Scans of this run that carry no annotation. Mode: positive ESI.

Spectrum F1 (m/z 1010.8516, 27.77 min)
287.3191 [8]; 502.5213 [8];
504.3630 [49]; 522.4642 [10];
726.6079 [8]; 728.5510 [35];
746.7089 [100]; 827.8867 [24];
867.8420 [11]; 923.8685 [11];
930.9801 [9]; 939.1308 [9];
950.1695 [13]; 950.9594 [29];
951.9568 [9]; 963.8179 [8];
965.1013 [26]; 966.8853 [10];
974.9122 [27]; 978.1750 [13];
991.8386 [28]; 992.9850 [94]

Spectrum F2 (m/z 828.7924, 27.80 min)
523.4953 [16]; 545.4986 [5];
569.8160 [100]; 571.4750 [12];
572.4713 [5]; 599.4905 [7]

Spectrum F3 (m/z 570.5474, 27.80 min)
121.0062 [5]; 123.1312 [7];
135.0564 [11]; 137.0428 [5];
149.0693 [8]; 172.1871 [4];
207.1453 [5]; 225.1664 [49];
254.2907 [27]; 271.2574 [9];
272.2760 [100]; 299.2315 [14];
328.2998 [14]; 496.5001 [9]

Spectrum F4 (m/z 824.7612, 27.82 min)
522.5305 [5]; 523.5634 [24];
524.5357 [46]; 525.5388 [45];
549.5831 [30]; 550.5770 [100];
551.5472 [95]; 552.5539 [26];
553.5653 [26]; 577.7018 [15];
578.5894 [51]; 579.5697 [61];
806.7749 [6]; 807.8406 [13]

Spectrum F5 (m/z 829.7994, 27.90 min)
523.4975 [14]; 524.5026 [22];
570.6004 [51]; 571.5771 [100];
813.8052 [6]

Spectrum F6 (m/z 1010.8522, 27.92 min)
504.4542 [10]; 746.7428 [30];
773.9897 [7]; 827.8489 [12];
843.8760 [10]; 909.0500 [7];
912.9063 [10]; 928.9866 [7];
941.0324 [8]; 949.9562 [15];
950.8192 [22]; 952.9221 [9];
963.9955 [12]; 964.9160 [26];
966.0325 [14]; 966.9885 [11];
968.8044 [12]; 974.7079 [9];
978.0219 [7]; 982.9315 [8];
991.9524 [44]; 992.9429 [100]

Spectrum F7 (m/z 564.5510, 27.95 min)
563.4528 [2]; 563.5389 [38];
564.3831 [1]; 564.4630 [8];
564.5504 [100]

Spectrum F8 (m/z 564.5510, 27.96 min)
546.5038 [100]; 547.4796 [40];
555.7330 [50]

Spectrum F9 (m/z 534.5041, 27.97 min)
533.3810 [1]; 533.4169 [1];
533.4924 [33]; 534.3542 [1];
534.4248 [4]; 534.5038 [100]

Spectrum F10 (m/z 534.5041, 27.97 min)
516.5642 [100]; 517.4565 [26]

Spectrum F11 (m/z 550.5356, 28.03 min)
237.2350 [54]; 532.6588 [100]

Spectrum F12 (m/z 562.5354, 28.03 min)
561.4359 [1]; 561.5233 [35];
562.4485 [5]; 562.5348 [100];
562.6646 [1]; 562.6902 [1]

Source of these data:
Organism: Homo sapiens
Acquired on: LTQ Orbitrap Velos
Preparation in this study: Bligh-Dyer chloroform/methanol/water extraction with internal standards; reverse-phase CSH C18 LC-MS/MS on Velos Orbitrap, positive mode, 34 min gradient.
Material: cells
Strain: HEK293T
Time: 48 h
Treatment: viral protein NSP5 C145A mutant plasmid
Title: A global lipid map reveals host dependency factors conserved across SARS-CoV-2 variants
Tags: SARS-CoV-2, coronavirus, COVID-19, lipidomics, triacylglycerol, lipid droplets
